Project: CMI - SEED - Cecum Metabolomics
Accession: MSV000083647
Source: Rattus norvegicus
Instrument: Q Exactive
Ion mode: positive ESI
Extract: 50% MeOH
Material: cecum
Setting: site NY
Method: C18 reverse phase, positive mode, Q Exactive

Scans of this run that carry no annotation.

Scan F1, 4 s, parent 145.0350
BEGIN PEAKS
[122.0190,100%]
[121.9659,26%]
[84.9597,13%]
[97.0073,7%]
[103.9555,4%]
[104.0085,4%]
[62.9292,3%]
END PEAKS

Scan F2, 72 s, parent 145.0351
BEGIN PEAKS
[122.0190,100%]
[121.9660,23%]
[84.9596,17%]
[97.0077,8%]
[62.9294,4%]
END PEAKS

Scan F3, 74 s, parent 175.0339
BEGIN PEAKS
[146.0599,100%]
[175.0342,10%]
[151.9376,8%]
[147.0630,8%]
[92.9003,8%]
[133.9268,8%]
[125.0028,6%]
[158.8260,4%]
[86.8821,4%]
[53.9626,3%]
END PEAKS

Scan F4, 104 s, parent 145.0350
BEGIN PEAKS
[122.0190,100%]
[121.9660,24%]
[84.9597,15%]
[97.0073,7%]
[104.0085,4%]
[62.9293,4%]
END PEAKS

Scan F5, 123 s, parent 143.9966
BEGIN PEAKS
[84.9597,100%]
[122.0190,70%]
[120.0234,63%]
[121.9660,30%]
[97.0074,20%]
[102.9701,17%]
[102.0129,6%]
[62.9294,5%]
[78.9970,5%]
[60.9867,4%]
[103.9555,4%]
[120.9806,4%]
[104.0082,3%]
END PEAKS

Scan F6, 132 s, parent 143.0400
BEGIN PEAKS
[120.0235,100%]
[84.9597,53%]
[97.0075,22%]
[102.0129,9%]
[102.9704,8%]
[78.9971,6%]
END PEAKS

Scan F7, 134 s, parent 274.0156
BEGIN PEAKS
[250.9991,100%]
[269.0099,34%]
[274.0152,27%]
[232.9266,7%]
[118.0707,5%]
[55.9424,5%]
[81.8783,5%]
END PEAKS

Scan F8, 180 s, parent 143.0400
BEGIN PEAKS
[120.0234,100%]
[84.9597,35%]
[97.0075,21%]
[102.0129,9%]
[78.9970,6%]
[102.9700,5%]
[60.9869,3%]
END PEAKS

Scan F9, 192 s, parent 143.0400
BEGIN PEAKS
[120.0234,100%]
[84.9597,33%]
[97.0075,24%]
[102.0128,12%]
[78.9970,6%]
[60.9580,4%]
[102.9701,4%]
[79.0178,4%]
END PEAKS

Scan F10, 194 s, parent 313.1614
BEGIN PEAKS
[313.1610,100%]
[248.8997,14%]
[220.9056,3%]
[192.9106,3%]
[84.9599,2%]
[57.9467,2%]
END PEAKS

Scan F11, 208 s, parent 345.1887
BEGIN PEAKS
[345.1878,100%]
[273.1665,61%]
[274.1689,5%]
END PEAKS

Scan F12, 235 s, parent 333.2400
BEGIN PEAKS
[333.2415,100%]
[147.1166,8%]
[95.0854,6%]
[122.9906,4%]
END PEAKS

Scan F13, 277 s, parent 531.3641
BEGIN PEAKS
[531.3682,100%]
[193.9704,7%]
[60.9478,6%]
[57.9431,6%]
END PEAKS

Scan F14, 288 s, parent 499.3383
BEGIN PEAKS
[499.3413,100%]
[145.1334,10%]
[342.2966,7%]
[410.9210,7%]
[345.3036,6%]
[246.1299,6%]
[459.3945,6%]
END PEAKS

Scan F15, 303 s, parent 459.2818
BEGIN PEAKS
[459.2785,100%]
[400.2443,20%]
[169.0938,5%]
[135.1166,4%]
[241.1915,3%]
END PEAKS

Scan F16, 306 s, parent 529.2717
BEGIN PEAKS
[429.2070,100%]
[411.1978,95%]
[447.2212,70%]
[214.1312,23%]
[190.2042,21%]
END PEAKS

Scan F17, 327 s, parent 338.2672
BEGIN PEAKS
[338.2655,100%]
[321.2575,15%]
[257.1518,5%]
[248.9643,3%]
[73.9730,3%]
END PEAKS

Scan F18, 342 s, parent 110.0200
BEGIN PEAKS
[87.0040,100%]
[77.9989,14%]
[96.0092,10%]
[67.0545,4%]
[72.9371,3%]
END PEAKS

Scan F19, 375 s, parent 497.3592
BEGIN PEAKS
[497.3608,100%]
[184.0733,14%]
[104.1069,13%]
[355.9688,7%]
[239.8690,7%]
[185.2371,6%]
[150.1772,6%]
[153.0872,6%]
[78.8720,6%]
[61.8860,5%]
END PEAKS

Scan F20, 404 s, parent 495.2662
BEGIN PEAKS
[431.2258,100%]
[449.2349,92%]
[413.2137,39%]
[450.2378,14%]
[431.2795,11%]
[411.1949,11%]
[467.2444,10%]
[324.9981,7%]
[198.7877,7%]
[396.7814,7%]
[308.7003,7%]
[140.0271,7%]
[235.1640,6%]
[87.9763,6%]
[50.9406,5%]
END PEAKS

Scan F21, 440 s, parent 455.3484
BEGIN PEAKS
[455.3511,100%]
[165.0906,25%]
[148.1063,6%]
[87.8932,6%]
[148.0798,6%]
END PEAKS

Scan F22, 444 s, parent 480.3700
BEGIN PEAKS
[480.3652,100%]
[292.2241,28%]
[439.3188,6%]
[122.1078,4%]
[468.7208,4%]
[330.1898,4%]
[331.1362,3%]
[429.1250,3%]
[266.2760,3%]
[172.9341,3%]
[63.0526,3%]
END PEAKS

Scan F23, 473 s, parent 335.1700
BEGIN PEAKS
[335.1661,100%]
[333.1513,27%]
[331.1347,4%]
[255.0673,4%]
[90.9474,4%]
[237.0562,3%]
[72.9370,3%]
END PEAKS

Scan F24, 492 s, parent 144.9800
BEGIN PEAKS
[121.9659,100%]
[62.9294,19%]
[103.9554,13%]
[144.9818,4%]
END PEAKS

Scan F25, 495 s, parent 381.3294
BEGIN PEAKS
[381.3296,100%]
[145.0431,13%]
[129.0475,10%]
[296.9065,7%]
[99.9996,6%]
[251.9257,6%]
[75.9815,5%]
END PEAKS

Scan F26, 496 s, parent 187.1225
BEGIN PEAKS
[187.1225,100%]
[88.0213,5%]
[122.9641,3%]
[145.9797,1%]
[154.9536,1%]
END PEAKS

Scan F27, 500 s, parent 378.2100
BEGIN PEAKS
[337.1818,100%]
[335.1659,52%]
[355.1920,51%]
[338.1860,8%]
[356.1941,7%]
[72.9371,5%]
[336.1703,5%]
[365.1497,5%]
[144.1313,4%]
[214.9347,4%]
[135.1551,3%]
END PEAKS

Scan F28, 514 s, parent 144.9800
BEGIN PEAKS
[121.9660,100%]
[62.9294,20%]
[103.9554,14%]
[144.9819,5%]
END PEAKS

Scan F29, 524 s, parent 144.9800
BEGIN PEAKS
[121.9660,100%]
[62.9294,18%]
[103.9554,13%]
[144.9819,4%]
END PEAKS

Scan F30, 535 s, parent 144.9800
BEGIN PEAKS
[121.9660,100%]
[62.9294,18%]
[103.9554,11%]
[144.9820,5%]
END PEAKS

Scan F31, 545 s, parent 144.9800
BEGIN PEAKS
[121.9660,100%]
[62.9294,18%]
[103.9554,13%]
[144.9820,5%]
END PEAKS

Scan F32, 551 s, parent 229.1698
BEGIN PEAKS
[229.1694,100%]
[148.0864,4%]
[60.0112,2%]
END PEAKS

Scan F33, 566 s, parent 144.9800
BEGIN PEAKS
[121.9661,100%]
[62.9294,20%]
[103.9555,11%]
[144.9821,5%]
END PEAKS

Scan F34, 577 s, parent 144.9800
BEGIN PEAKS
[121.9661,100%]
[62.9294,20%]
[103.9555,12%]
[144.9819,4%]
END PEAKS

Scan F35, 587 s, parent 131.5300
BEGIN PEAKS
[88.0042,100%]
[97.0095,44%]
[89.0020,24%]
[115.9640,21%]
[98.0072,21%]
[116.9717,9%]
[117.9593,4%]
[111.0200,4%]
END PEAKS

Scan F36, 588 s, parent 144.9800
BEGIN PEAKS
[121.9660,100%]
[62.9294,18%]
[103.9554,11%]
[144.9820,4%]
END PEAKS

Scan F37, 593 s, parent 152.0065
BEGIN PEAKS
[88.0043,100%]
[97.0095,54%]
[100.0138,23%]
[115.9639,14%]
[98.0070,12%]
[111.0204,11%]
[89.0023,9%]
[111.0557,8%]
[133.9745,8%]
[70.9579,7%]
END PEAKS

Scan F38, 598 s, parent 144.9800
BEGIN PEAKS
[121.9660,100%]
[62.9294,16%]
[103.9554,13%]
[144.9820,5%]
END PEAKS

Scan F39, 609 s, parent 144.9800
BEGIN PEAKS
[121.9660,100%]
[62.9294,21%]
[103.9555,12%]
[144.9820,4%]
END PEAKS

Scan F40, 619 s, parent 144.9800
BEGIN PEAKS
[121.9660,100%]
[62.9294,21%]
[103.9555,13%]
[144.9823,3%]
END PEAKS

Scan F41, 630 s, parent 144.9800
BEGIN PEAKS
[121.9661,100%]
[62.9295,17%]
[103.9555,11%]
[144.9819,5%]
END PEAKS

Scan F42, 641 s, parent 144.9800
BEGIN PEAKS
[121.9660,100%]
[62.9294,19%]
[103.9555,15%]
[144.9823,5%]
END PEAKS

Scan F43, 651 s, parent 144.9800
BEGIN PEAKS
[121.9661,100%]
[62.9294,20%]
[103.9555,15%]
[144.9821,5%]
END PEAKS

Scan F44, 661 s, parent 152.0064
BEGIN PEAKS
[88.0043,100%]
[97.0095,46%]
[87.9768,40%]
[111.0198,16%]
[115.9643,14%]
[100.0144,12%]
[89.0015,11%]
[65.9056,10%]
END PEAKS

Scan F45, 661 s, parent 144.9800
BEGIN PEAKS
[121.9660,100%]
[62.9294,17%]
[103.9554,14%]
[144.9819,3%]
END PEAKS

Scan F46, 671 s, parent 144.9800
BEGIN PEAKS
[121.9660,100%]
[62.9294,19%]
[103.9554,12%]
[144.9818,5%]
END PEAKS

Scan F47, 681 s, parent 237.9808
BEGIN PEAKS
[87.9768,100%]
[152.9650,14%]
[195.9700,11%]
[54.0523,6%]
END PEAKS

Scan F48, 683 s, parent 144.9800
BEGIN PEAKS
[121.9659,100%]
[62.9293,20%]
[103.9554,15%]
[144.9818,5%]
END PEAKS

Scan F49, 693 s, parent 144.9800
BEGIN PEAKS
[121.9660,100%]
[62.9294,16%]
[103.9554,11%]
[144.9822,4%]
END PEAKS

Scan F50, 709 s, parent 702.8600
BEGIN PEAKS
[226.9512,100%]
[158.9639,60%]
[90.9765,56%]
[362.9260,11%]
[294.9382,5%]
END PEAKS

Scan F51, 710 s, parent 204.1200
BEGIN PEAKS
[113.9636,100%]
[131.9741,39%]
[112.9666,10%]
[154.9901,8%]
[72.9372,7%]
[122.0713,6%]
[163.0977,4%]
[130.9773,3%]
END PEAKS
